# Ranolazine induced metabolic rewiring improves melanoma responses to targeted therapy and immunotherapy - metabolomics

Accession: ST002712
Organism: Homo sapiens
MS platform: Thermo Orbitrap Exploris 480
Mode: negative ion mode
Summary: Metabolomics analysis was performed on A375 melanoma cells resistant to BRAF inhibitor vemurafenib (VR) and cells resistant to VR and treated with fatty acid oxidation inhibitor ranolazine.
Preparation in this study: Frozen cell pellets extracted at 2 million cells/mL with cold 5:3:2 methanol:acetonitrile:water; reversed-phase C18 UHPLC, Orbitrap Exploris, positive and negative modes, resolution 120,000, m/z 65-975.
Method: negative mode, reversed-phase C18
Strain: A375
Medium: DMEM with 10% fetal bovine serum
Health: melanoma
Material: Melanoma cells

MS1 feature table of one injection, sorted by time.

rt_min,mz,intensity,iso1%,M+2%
3.29,116.932,8.6e4,-,-
3.29,736.492,7.3e4,-,-
3.29,762.544,7.1e4,-,-
3.29,746.513,6.8e5,-,-
3.29,740.524,5.1e5,55,-
3.29,455.231,5.0e5,36,-
3.29,764.524,4.4e5,66,-
3.29,420.296,3.9e5,-,-
3.29,714.508,3.7e5,49,28
3.29,98.320,3.6e5,-,-
3.29,326.188,3.3e5,-,-
3.29,533.352,3.1e5,33,-
3.29,85.949,2.9e5,-,-
3.29,772.529,2.8e5,-,-
3.29,639.557,2.3e5,47,-
3.29,720.497,2.2e5,-,-
3.29,617.482,2.1e5,-,-
3.29,340.203,1.7e5,-,-
3.29,738.508,1.6e5,39,-
3.29,736.529,1.6e5,33,-
3.29,433.333,1.5e5,-,-
3.29,762.509,1.5e5,41,-
3.29,728.523,1.5e5,-,-
3.29,688.493,1.4e5,-,-
3.29,901.581,1.3e5,-,-
3.29,298.156,1.2e5,-,-
3.29,168.034,1.2e5,-,-
3.29,83.281,1.2e5,-,-
3.29,478.293,1.1e5,-,-
3.29,98.819,1.0e5,-,-
3.29,186.881,1.0e5,-,-
3.29,86.060,9.9e4,-,-
3.29,788.524,9.7e4,-,-
3.29,874.653,9.0e4,-,-
3.29,313.165,8.8e4,-,-
3.29,698.513,8.6e4,-,-
3.29,729.553,8.0e4,-,-
3.29,85.171,6.9e4,-,-
3.29,80.280,6.8e4,-,-
3.29,98.571,6.3e4,-,-
3.29,778.540,5.6e4,-,-
3.30,400.307,7.0e5,31,-
3.30,404.301,9.7e4,-,-
3.30,831.694,9.0e4,-,-
3.30,104.331,3.4e5,-,-
3.30,683.583,1.2e5,-,-
3.30,873.649,8.6e4,-,-
3.30,104.582,7.9e4,-,-
3.30,683.565,6.5e4,-,-
3.31,477.289,1.2e5,-,-
3.31,79.512,8.6e4,-,-
3.31,100.827,7.4e4,-,-
3.32,743.543,7.6e4,-,-
3.32,701.540,6.0e4,-,-
3.32,398.283,5.8e4,-,-
3.32,227.400,5.0e5,-,-
3.32,785.670,1.9e5,66,-
3.32,104.582,6.7e4,-,-
3.33,106.041,1.4e5,-,-
3.33,417.298,1.4e5,-,-
3.33,421.300,9.0e4,-,-
3.33,515.432,8.1e4,-,-
3.33,393.255,1.2e5,-,-
3.33,98.320,2.0e5,-,-
3.33,680.478,6.8e4,-,-
3.34,194.049,4.6e5,-,-
3.34,203.082,2.0e5,-,-
3.34,135.945,1.2e5,-,-
3.34,712.492,1.0e5,-,-
3.34,333.280,6.0e4,-,-
3.34,187.061,5.6e4,-,-
3.34,160.911,5.7e4,-,-
3.36,85.949,1.2e5,-,-
3.36,739.512,8.2e4,-,-
3.37,180.034,3.2e5,-,-
3.37,227.401,3.2e5,-,-
3.37,395.257,9.2e4,-,-
3.37,901.581,7.5e4,-,-
3.37,168.989,6.8e4,-,-
3.37,829.522,6.4e4,-,-
3.37,398.283,6.4e4,-,-
3.37,656.459,6.4e4,-,-
3.37,551.362,6.1e4,-,-
3.37,276.054,5.8e4,-,-
3.37,156.997,5.3e4,-,-
3.37,478.294,5.6e4,-,-
3.37,687.579,5.6e4,-,-
3.38,849.449,7.1e4,-,-
3.38,653.573,6.6e4,-,-
3.38,295.264,1.1e5,-,-
3.38,135.971,9.7e4,-,-
3.38,125.900,7.2e4,-,-
3.38,149.995,6.7e4,-,-
3.38,736.529,5.7e4,-,-
3.39,429.213,2.9e5,28,-
3.39,137.941,5.2e4,-,-
3.39,106.041,2.7e5,-,-
3.39,285.083,9.6e4,-,-
3.40,131.990,6.3e4,-,-
3.40,359.296,2.3e5,25,-
3.40,717.604,6.5e4,-,-
3.40,515.282,6.3e4,-,-
3.41,227.399,3.0e5,-,-
3.41,248.080,7.9e4,-,-
3.41,125.899,6.1e4,-,-
3.41,266.151,5.3e4,-,-
3.41,248.973,1.6e5,-,-
3.41,465.307,6.9e4,-,-
3.41,417.361,6.2e4,-,-
3.42,403.324,8.5e4,-,-
3.43,128.010,6.6e5,-,-
3.43,397.254,1.9e5,-,-
3.43,104.331,1.3e5,-,-
3.43,417.346,8.1e4,-,-
3.43,485.273,5.6e5,29,8
3.43,679.546,3.7e5,-,-
3.43,653.459,3.2e5,47,55
3.43,443.242,3.2e5,38,42
3.43,429.213,2.9e5,28,-
3.43,821.647,2.9e5,69,47
3.43,569.329,2.5e5,37,48
3.43,145.052,2.4e5,-,-
3.43,441.263,1.5e5,-,-
3.43,171.067,1.4e5,-,-
3.43,755.527,1.2e5,57,45
3.43,157.052,1.1e5,-,-
3.43,862.554,6.8e4,-,-
3.43,298.070,6.7e4,-,-
3.43,429.195,6.7e4,-,-
3.43,479.118,5.6e4,-,-
3.43,97.041,5.6e4,-,-
3.43,647.306,5.5e4,-,-
3.43,417.289,5.4e4,-,-
3.44,241.217,7.0e4,-,-
3.44,452.341,5.7e4,-,-
3.44,536.407,5.4e4,-,-
3.45,227.400,2.3e5,-,-
3.45,122.976,1.2e5,-,-
3.46,133.992,5.9e4,-,-
3.46,473.385,5.7e5,31,-
3.46,449.340,5.4e5,24,38
3.46,459.369,7.1e4,-,-
3.47,112.986,5.4e5,-,-
3.47,824.646,8.2e4,-,-
3.47,470.261,7.2e4,-,-
3.47,538.377,5.7e4,-,-
3.48,106.041,5.8e5,-,-
3.48,157.052,5.8e5,-,-
3.48,171.068,4.8e5,-,-
3.48,159.067,2.6e5,-,-
3.48,159.030,5.3e4,-,-
3.48,399.252,9.2e4,-,-
3.49,128.010,5.3e5,-,-
3.49,678.553,5.1e5,-,-
3.49,145.052,5.0e5,-,-
3.49,537.384,3.3e5,-,-
3.49,429.213,3.3e5,-,-
3.49,614.358,3.1e5,-,-
3.49,680.549,2.1e5,25,-
3.49,109.041,1.7e5,-,-
3.49,66.010,1.1e5,-,-
3.49,705.571,9.8e4,-,-
3.49,215.033,7.0e4,-,-
3.49,389.323,6.3e4,-,-
3.49,443.259,6.2e4,-,-
3.49,417.304,5.8e4,-,-
3.49,866.575,5.4e4,-,-
3.49,227.402,9.6e4,-,-
3.49,146.966,7.5e4,-,-
3.50,143.991,1.1e5,-,-
3.50,180.034,2.3e5,-,-
3.50,704.569,1.9e5,-,-
3.50,596.348,1.1e5,-,-
3.50,615.360,1.0e5,-,-
3.50,544.450,7.9e4,-,-
3.51,731.436,7.7e4,-,-
3.51,302.073,6.7e4,-,-
3.51,848.666,6.5e4,-,-
3.51,95.952,5.6e4,-,-
3.52,112.986,6.8e5,-,-
3.52,365.247,4.9e5,24,35
3.52,655.385,3.3e5,43,-
3.52,393.295,1.1e5,-,-
3.52,658.360,1.1e5,-,-
3.52,680.478,1.1e5,-,-
3.52,119.947,9.8e4,-,-
3.52,84.009,7.5e4,-,-
3.52,513.356,7.0e4,-,-
3.52,392.284,6.5e4,-,-
3.52,641.370,6.1e4,-,-
3.53,631.341,3.8e5,29,30
3.53,227.401,1.5e5,-,-
3.53,389.326,6.7e4,-,-
3.53,369.301,6.7e4,-,-
3.54,585.529,6.1e4,-,-
3.54,681.480,6.1e4,-,-
3.55,446.170,1.0e5,-,-
3.55,367.270,5.2e4,-,-
3.55,65.015,6.1e5,-,-
3.55,157.052,2.8e5,-,-
3.55,159.067,2.1e5,-,-
3.55,171.067,1.9e5,-,-
3.55,66.010,1.1e5,-,-
3.55,69.009,6.8e4,-,-
3.55,119.035,6.7e4,-,-
3.57,112.986,5.3e5,-,-
3.58,157.052,2.5e5,-,-
3.58,171.067,2.1e5,-,-
3.60,157.052,3.1e5,-,-
3.60,171.067,2.8e5,-,-
3.60,145.051,1.4e5,-,-
3.60,169.051,6.6e4,-,-
3.60,389.326,7.2e4,-,-
3.60,153.869,6.0e4,-,-
3.60,573.310,5.7e4,-,-
3.60,487.268,5.4e4,-,-
3.60,112.986,5.4e5,-,-
3.60,391.315,3.2e5,11,-
3.60,701.594,3.0e5,-,-
3.60,407.293,2.8e5,19,23
3.60,429.213,2.6e5,23,-
3.60,180.034,2.0e5,-,-
3.60,431.338,2.0e5,36,-
3.60,477.372,1.8e5,36,-
3.60,421.148,1.3e5,-,-
3.60,535.413,9.9e4,-,-
3.60,594.376,9.1e4,-,-
3.60,477.359,8.9e4,-,-
3.60,217.854,6.4e4,-,-
3.60,276.058,6.2e4,-,-
3.60,229.067,6.1e4,-,-
3.60,420.152,5.7e4,-,-
3.60,750.545,5.7e4,-,-
3.60,753.547,5.2e4,-,-
3.60,239.060,5.2e4,-,-
3.61,501.416,1.3e5,35,-
3.61,118.970,1.0e5,-,-
3.62,94.925,8.6e4,-,-
3.63,479.368,6.7e4,-,-
3.63,87.009,3.7e5,-,-
3.63,259.013,5.4e4,-,-
3.64,112.986,4.8e5,-,-
3.64,216.854,2.6e5,-,-
3.64,137.892,2.1e5,-,-
3.64,171.067,1.0e5,-,-
3.64,70.816,6.6e4,-,-
3.64,155.866,5.2e4,-,-
3.65,92.928,1.4e5,-,-
3.65,135.895,6.6e5,-,-
3.65,132.900,2.9e5,-,-
3.65,156.945,1.3e5,-,-
3.65,342.173,6.1e4,-,-
3.65,368.242,5.8e4,-,-
3.65,341.223,2.5e5,24,47
3.65,691.537,5.9e4,-,-
3.66,445.372,6.8e5,27,-
3.66,343.171,5.1e5,-,-
3.66,277.051,4.5e5,-,-
3.66,523.349,3.5e5,25,-
3.66,757.657,3.3e5,68,16
3.66,159.939,3.3e5,-,-
3.66,641.573,3.2e5,44,13
3.66,419.151,3.2e5,-,-
3.66,589.518,2.7e5,54,10
3.66,329.270,2.3e5,22,-
3.66,429.213,2.3e5,-,-
3.66,161.914,2.2e5,-,-
3.66,589.469,2.2e5,44,-
3.66,70.816,1.4e5,-,-
3.66,383.190,1.2e5,-,-
3.66,68.174,1.1e5,-,-
3.66,256.997,9.7e4,-,-
3.66,817.623,6.3e4,-,-
3.66,401.141,5.9e4,-,-
3.66,641.590,5.8e4,-,-
3.66,395.293,5.4e4,-,-
3.66,87.009,4.4e5,-,-
3.66,227.402,1.3e5,-,-
3.66,351.252,1.1e5,-,-
3.66,345.282,9.5e4,-,-
3.66,347.094,7.6e4,-,-
3.67,106.041,3.4e5,-,-
3.69,87.009,4.2e5,-,-
3.69,273.075,7.0e4,-,-
3.69,171.067,2.3e5,-,-
3.69,309.280,1.9e5,21,-
3.69,879.636,1.3e5,63,-
3.69,169.051,5.6e4,-,-
3.70,72.821,5.4e4,-,-
3.70,135.895,5.2e5,8,-
3.70,658.360,1.7e5,55,-
3.71,713.300,2.8e5,48,17
3.71,276.054,1.1e5,-,-
3.71,138.020,5.2e4,-,-
3.71,342.178,1.3e5,-,-
3.71,585.360,7.8e4,-,-
3.71,389.325,5.7e4,-,-
3.72,344.175,5.8e4,-,-
3.74,87.009,6.7e5,-,-
3.74,175.080,7.2e4,-,-
3.75,154.966,2.3e5,-,-
3.75,201.958,8.4e4,-,-
3.75,160.938,8.1e4,-,-
3.75,245.067,7.2e4,-,-
3.75,87.009,6.9e5,-,-
3.75,285.083,2.4e5,-,-
3.75,210.044,2.0e5,-,-
3.75,129.019,1.8e5,-,-
3.75,329.270,1.7e5,-,-
3.75,365.164,1.5e5,-,-
3.75,143.035,1.2e5,-,-
3.75,215.056,1.1e5,-,-
3.75,367.358,1.0e5,-,-
3.75,237.098,9.1e4,-,-
3.75,289.129,8.8e4,-,-
3.75,329.288,8.8e4,-,-
3.75,281.249,8.1e4,-,-
3.75,146.046,7.8e4,-,-
3.75,99.045,6.4e4,-,-
3.75,329.161,5.4e4,-,-
3.75,345.155,5.4e4,-,-
3.75,164.035,5.1e4,-,-
3.76,173.046,6.4e5,10,12
3.76,128.010,5.5e5,-,-
3.76,245.103,3.3e5,-,-
3.76,288.073,2.4e5,-,-
3.76,157.051,2.3e5,-,-
3.76,351.252,1.9e5,-,-
3.76,114.020,1.8e5,-,-
3.76,171.066,1.7e5,-,-
3.76,377.290,1.5e5,-,-
3.76,421.309,1.4e5,-,-
3.76,207.106,1.2e5,-,-
3.76,213.077,1.0e5,-,-
3.76,261.098,7.5e4,-,-
3.76,789.528,7.4e4,-,-
3.76,123.984,6.7e4,-,-
3.76,112.955,5.9e4,-,-
3.76,303.145,5.5e4,-,-
3.76,229.916,5.5e4,-,-
3.76,371.138,5.4e4,-,-
3.76,167.002,5.4e4,-,-
3.76,271.228,5.2e4,-,-
3.76,78.986,3.1e5,-,-
3.76,175.061,2.1e5,-,-
3.76,203.056,1.9e5,-,-
3.76,102.020,1.4e5,-,-
3.76,132.030,8.1e4,-,-
3.76,133.051,6.5e4,-,-
3.76,185.045,6.3e4,-,-
3.76,361.151,5.9e4,-,-
3.76,357.192,5.5e4,-,-
3.76,315.181,5.1e4,-,-
3.77,863.566,6.9e5,55,19
3.77,128.035,5.8e5,-,-
3.77,740.524,5.1e5,44,-
3.77,72.993,4.6e5,-,-
3.77,773.534,4.4e5,61,50
3.77,231.087,4.0e5,-,-
3.77,468.136,3.9e5,-,-
3.77,593.373,3.8e5,38,-
3.77,215.093,3.7e5,-,-
3.77,103.004,3.7e5,-,-
3.77,716.524,3.0e5,40,-
3.77,417.341,3.0e5,24,-
3.77,138.971,2.9e5,-,-
3.77,168.034,2.7e5,-,-
3.77,165.019,2.6e5,-,-
3.77,187.061,2.5e5,-,-
3.77,118.933,2.2e5,-,-
3.77,273.134,1.9e5,-,-
3.77,673.482,1.9e5,-,-
3.77,273.098,1.7e5,-,-
3.77,257.103,1.6e5,-,-
3.77,100.004,1.5e5,-,-
3.77,298.070,1.5e5,-,-
3.77,721.502,1.4e5,-,-
3.77,152.986,1.4e5,-,-
3.77,287.114,1.3e5,-,-
3.77,736.530,1.1e5,-,-
3.77,85.029,1.1e5,-,-
3.77,257.139,1.1e5,-,-
3.77,217.108,1.0e5,-,-
3.77,99.926,1.0e5,-,-
3.77,484.131,1.0e5,-,-
3.77,259.082,1.0e5,-,-
3.77,306.083,1.0e5,-,-
3.77,301.129,1.0e5,-,-
3.77,243.087,1.0e5,-,-
3.77,97.066,9.9e4,-,-
3.77,271.119,9.6e4,-,-
3.77,671.215,9.5e4,-,-
3.77,145.025,9.4e4,-,-
3.77,580.362,9.4e4,-,-
3.77,772.513,9.2e4,-,-
3.77,199.061,9.0e4,-,-
3.77,849.548,8.7e4,-,-
3.77,158.082,8.4e4,-,-
3.77,525.108,8.3e4,-,-
3.77,453.271,8.2e4,-,-
